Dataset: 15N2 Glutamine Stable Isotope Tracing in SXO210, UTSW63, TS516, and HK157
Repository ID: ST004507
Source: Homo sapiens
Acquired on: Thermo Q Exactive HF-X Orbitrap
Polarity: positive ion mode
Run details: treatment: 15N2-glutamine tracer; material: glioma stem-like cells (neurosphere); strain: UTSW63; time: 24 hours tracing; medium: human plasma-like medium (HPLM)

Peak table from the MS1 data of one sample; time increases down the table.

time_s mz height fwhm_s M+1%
478 146.980 5.1e4 5 -
478 244.932 5.1e4 7 -
478 396.840 4.8e4 8 -
478 278.902 4.0e4 6 -
478 146.081 4.0e4 8 -
479 177.024 1.7e5 6 -
479 87.055 1.4e5 7 -
479 144.927 1.1e5 15 -
479 171.016 1.0e5 5 -
479 338.883 8.4e4 6 -
479 90.074 4.5e4 6 -
479 203.113 4.5e4 5 -
479 517.902 4.0e4 5 -
479 260.906 3.8e4 6 -
479 122.088 3.4e4 5 -
479 364.119 2.2e4 5 -
480 88.050 1.4e5 52 -
480 251.068 9.2e4 6 -
480 301.968 9.0e4 9 -
480 134.057 6.1e4 6 -
480 189.073 5.7e4 7 -
480 188.091 5.1e4 8 -
480 102.127 4.3e4 8 -
480 353.025 4.2e4 7 -
481 184.057 1.6e5 6 -
481 264.013 1.4e5 9 -
481 170.096 9.5e4 21 -
481 285.994 8.9e4 7 -
482 531.077 9.6e4 8 -
482 124.085 4.3e4 7 -
483 449.086 1.6e5 6 -
483 411.102 1.5e5 7 -
483 146.981 1.3e5 9 -
483 666.129 1.0e5 7 -
483 279.987 8.4e4 9 -
483 183.420 8.2e4 9 -
483 172.152 7.4e4 17 -
483 300.859 7.3e4 6 -
483 448.115 7.2e4 14 -
484 91.054 2.7e5 38 -
484 535.119 2.6e5 9 -
484 185.070 2.2e5 7 -
484 183.061 1.7e5 15 -
484 551.092 1.7e5 7 -
484 417.141 1.4e5 5 -
484 453.100 1.2e5 7 -
484 184.729 1.1e5 8 -
484 160.901 8.0e4 9 -
484 81.044 6.9e4 38 -
484 166.062 6.7e4 6 -
484 117.065 6.6e4 42 -
484 113.249 5.6e4 7 -
484 310.200 4.8e4 12 -
486 210.133 2.8e5 38 -
486 224.798 2.8e5 15 -
486 228.036 2.3e5 9 -
486 300.005 1.8e5 9 -
486 529.111 1.4e5 5 -
486 162.021 1.4e5 8 -
486 233.058 1.3e5 10 -
486 348.069 1.2e5 6 -
486 244.010 1.2e5 10 -
486 111.055 1.2e5 15 -
486 557.100 1.1e5 10 -
486 491.155 1.1e5 6 -
486 117.102 1.1e5 25 -
486 333.168 8.0e4 11 -
486 394.103 7.9e4 8 -
486 77.571 6.7e4 8 -
486 465.982 6.5e4 9 -
486 243.037 5.9e4 10 -
486 142.033 4.5e4 13 -
487 514.134 1.6e5 9 -
487 181.028 1.4e5 46 -
487 184.166 1.2e5 7 -
487 369.024 1.2e5 9 -
487 72.081 1.0e5 26 -
487 122.106 1.0e5 28 -
487 100.021 9.1e4 10 -
487 128.070 8.7e4 13 -
487 76.021 8.1e4 9 -
487 195.003 7.7e4 9 -
487 168.963 7.4e4 9 -
488 254.018 1.9e5 7 -
488 260.026 1.8e5 9 -
488 291.063 1.2e5 5 -
488 405.983 1.0e5 9 -
488 84.081 9.4e4 27 -
488 366.023 9.3e4 10 -
488 77.021 7.4e4 6 -
489 88.039 1.6e5 7 -
489 276.000 1.4e5 8 -
489 122.056 7.9e4 23 -
490 375.088 1.5e5 7 -
490 136.021 1.3e5 29 -
490 258.109 1.2e5 17 -
490 79.989 1.1e5 29 -
490 88.021 7.7e4 11 -
490 384.001 7.4e4 9 -
491 353.050 1.2e5 14 -
